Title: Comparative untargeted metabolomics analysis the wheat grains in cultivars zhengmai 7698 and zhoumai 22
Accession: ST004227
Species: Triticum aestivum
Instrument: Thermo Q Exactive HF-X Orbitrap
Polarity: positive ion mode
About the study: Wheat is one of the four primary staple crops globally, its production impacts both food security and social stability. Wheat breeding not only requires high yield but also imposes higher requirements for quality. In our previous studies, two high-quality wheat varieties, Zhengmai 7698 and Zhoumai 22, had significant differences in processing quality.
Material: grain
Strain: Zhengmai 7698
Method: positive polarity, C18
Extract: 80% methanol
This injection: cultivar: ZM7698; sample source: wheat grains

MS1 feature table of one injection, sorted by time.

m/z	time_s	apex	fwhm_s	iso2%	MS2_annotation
736.533	667	7.9e7	6	11
786.600	669	2.5e8	19	-	PC 36:2, C44H84NO8P [M+H]+
768.553	669	3.3e7	13	-
730.538	670	1.5e8	12	16	PC 32:2, C40H76NO8P [M+H]+
784.583	670	9.1e7	20	-
655.492	670	8.0e7	13	10
783.572	670	6.9e7	21	-
772.584	670	4.6e7	13	13	C43H83NO8P+
397.383	671	3.1e7	10	6
961.585	671	2.9e8	6	19
671.485	672	1.0e8	5	-
642.514	673	6.1e7	13	-
337.273	674	9.8e7	9	3	C21H37O3+
801.547	675	2.2e9	9	14
617.513	675	3.9e8	9	10
306.279	675	1.2e8	7	3	C20H36NO+
796.592	675	3.6e7	8	16
817.521	675	3.5e7	9	23
329.242	675	2.8e7	5	-
575.503	675	4.8e7	28	-	C37H67O4+
734.569	675	4.1e7	10	10
782.283	675	3.4e7	6	-
641.507	676	1.6e8	21	-
565.566	676	4.8e7	12	9	C36H73N2O2+
857.514	678	3.3e7	20	-	C43H79O13P [M+Na]+
758.568	679	2.3e9	17	13	PC 34:2, C42H80NO8P [M+H]+
673.501	679	2.7e8	5	10
133.035	680	7.5e7	6	-
312.326	682	3.1e8	5	2
334.308	682	2.0e8	5	2
587.548	682	1.6e8	12	-
780.550	682	1.1e9	12	13	C42H80NNaO8P+
848.538	682	9.1e7	10	13
721.477	682	3.1e7	12	12
149.012	685	8.5e7	9	-
133.034	685	1.2e8	5	-
116.986	685	6.5e7	5	-
967.627	686	4.1e7	14	-
817.543	686	2.9e7	7	14
133.035	688	1.3e8	6	-
965.616	689	2.0e8	8	-
433.307	689	3.3e7	5	-
756.553	689	5.1e7	12	-
409.329	691	6.5e7	5	-
134.996	691	8.4e7	3	-
491.295	691	4.0e7	8	-
647.485	691	3.4e7	7	9
360.323	693	1.0e9	5	3
338.341	693	5.4e8	6	3
321.315	693	3.1e7	5	-	C22H41O+
422.294	694	2.2e8	5	4
641.511	695	1.9e8	10	10
617.511	695	7.8e7	10	-
478.329	695	2.9e7	23	-	C24H49NO6P+
398.762	695	2.0e8	16	-
463.741	696	3.5e7	18	-
738.549	699	9.8e7	9	-
638.484	699	3.3e7	20	-
262.993	700	2.8e7	22	20
167.023	701	1.4e8	13	-
739.552	701	4.1e7	9	-
135.033	701	2.0e8	20	-
637.480	701	7.7e7	19	-
153.005	701	7.5e7	10	-
474.833	701	2.8e7	16	-
278.970	702	3.3e8	18	1
377.761	702	9.5e7	12	-
264.954	703	9.1e7	18	-
376.902	703	8.2e7	16	-
246.944	703	5.1e8	17	2
214.918	703	8.1e7	17	-
649.501	703	5.4e7	8	9
149.019	703	2.8e7	15	-
399.769	704	5.1e7	15	-
408.928	704	4.6e7	17	-
431.715	704	3.0e7	18	-
103.007	705	1.8e8	20	-
136.004	705	1.2e8	21	-
121.017	705	9.8e7	22	-
103.978	705	5.3e7	16	-
506.860	705	3.1e7	14	7
479.220	707	5.1e7	17	-
151.005	707	1.3e8	3	-
132.958	707	8.1e7	5	-
433.344	709	3.8e7	9	-
132.958	710	9.4e7	6	-
118.980	710	2.0e8	2	-
151.005	711	1.7e8	6	-
151.006	715	1.5e8	2	-
